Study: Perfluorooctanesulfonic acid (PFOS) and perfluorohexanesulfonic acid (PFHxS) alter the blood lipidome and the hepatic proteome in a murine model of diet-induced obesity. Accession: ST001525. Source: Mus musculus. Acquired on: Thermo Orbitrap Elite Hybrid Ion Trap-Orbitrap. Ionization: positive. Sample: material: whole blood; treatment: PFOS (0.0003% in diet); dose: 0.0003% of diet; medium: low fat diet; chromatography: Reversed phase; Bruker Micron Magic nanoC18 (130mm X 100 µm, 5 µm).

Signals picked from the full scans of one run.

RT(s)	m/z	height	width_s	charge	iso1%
2083	427.186	3.1e5	44	1	19
2083	405.204	2.2e5	59	1	20
2095	486.113	2.2e5	124	-	-
2105	415.051	5.0e4	15	1	17
2122	561.128	8.2e4	98	1	22
2122	554.175	3.8e4	154	1	32
2127	427.192	6.3e4	16	1	25
2130	409.163	7.3e4	10	1	17
2137	560.131	1.6e5	98	-	-
2142	373.099	4.5e4	126	-	-
2161	376.259	6.2e6	18	1	25
2161	398.241	2.5e6	25	1	25
2161	393.286	1.1e5	14	1	14
2161	773.491	4.4e4	11	1	45
2176	559.131	3.8e5	243	1	47
2176	524.370	4.3e4	60	1	21
2188	513.230	8.2e4	12	1	17
2198	387.194	1.6e6	15	1	21
2198	409.176	1.4e6	15	1	21
2204	453.173	7.8e4	10	1	13
2206	437.193	1.8e5	13	1	21
2206	415.211	6.6e4	8	1	18
2211	413.074	1.5e5	51	1	18
2226	539.210	6.2e5	17	1	26
2226	534.254	1.1e5	17	1	17
2226	517.228	7.2e4	13	1	17
2235	359.239	5.9e4	13	1	12
2258	625.245	8.7e4	10	1	24
2268	357.278	5.4e4	12	1	17
2271	758.568	4.8e4	239	1	40
2285	394.162	7.8e4	21	1	15
2293	485.113	1.1e6	101	1	44
2311	488.092	4.8e4	17	-	-
2320	429.219	1.0e5	42	1	25
2340	487.093	1.5e5	17	-	-
2350	577.133	3.9e4	13	1	27
2364	405.222	4.3e4	26	1	28
2369	411.094	1.6e6	20	1	36
2369	389.112	5.8e4	12	1	16
2382	469.081	8.5e4	39	1	23
2397	463.130	5.8e4	12	1	24
2409	561.110	8.1e4	51	-	-
2413	407.201	3.9e4	16	1	23
2469	445.120	1.2e6	21	1	42
2469	373.099	9.1e5	39	-	-
2469	463.130	2.1e5	21	-	-
2469	374.098	1.3e5	39	-	-
2469	375.095	3.6e4	43	-	-
2469	465.127	3.5e4	15	1	22
2472	559.131	8.7e5	17	1	44
2472	359.028	3.7e5	35	1	21
2472	1037.268	3.2e5	17	1	98
2472	815.212	2.6e5	17	1	74
2472	1112.287	2.4e5	17	1	89
2472	1111.286	2.2e5	17	-	-
2472	963.249	1.9e5	17	1	94
2472	889.231	1.5e5	21	1	78
2472	1185.305	1.0e5	21	1	115
2472	799.181	6.5e4	17	1	76
2472	418.995	5.2e4	35	1	25
2472	1261.323	4.7e4	21	1	78
2472	635.128	4.3e4	35	1	45
2472	367.992	4.1e4	35	-	-
2472	1259.323	3.5e4	21	-	-
2472	741.193	3.3e4	39	1	59
2472	651.143	3.2e4	17	1	38
2472	637.092	3.1e4	31	-	-
2477	360.062	3.7e4	18	1	17
2486	633.149	2.8e5	31	1	45
2486	577.125	1.2e5	39	1	40
2491	593.156	7.6e4	17	1	46
2491	628.193	5.4e4	18	1	47
2503	637.304	6.5e4	14	1	30
2518	469.313	6.8e4	14	-	-
2522	352.340	2.2e5	79	-	-
2533	425.288	3.4e4	15	-	-
2559	559.131	7.1e5	28	1	41
2559	519.138	1.4e5	50	1	33
2578	352.340	4.5e5	103	1	13
2578	543.099	1.0e5	26	1	31
2578	758.567	4.1e4	26	1	42
2578	639.627	3.7e4	21	1	48
2582	365.114	5.7e4	21	1	18
2582	383.331	5.5e4	36	1	29
2594	593.156	2.1e5	28	1	45
2594	709.147	4.9e4	44	1	53
2594	447.100	4.3e4	36	1	30
2594	469.081	4.1e4	49	1	27
2639	633.149	1.2e6	55	1	51
2639	628.193	1.0e5	52	1	44
2662	373.098	1.0e6	52	-	-
2662	447.117	9.0e5	36	1	16
2662	375.095	3.8e4	35	-	-
2666	355.070	2.0e7	56	1	35
2666	593.156	2.0e5	47	1	44
2666	359.063	1.8e5	56	1	5
2670	374.097	1.4e5	31	1	9
2682	537.535	2.4e5	79	1	32
2682	758.567	4.2e4	29	-	-
2686	352.340	5.8e5	41	1	15
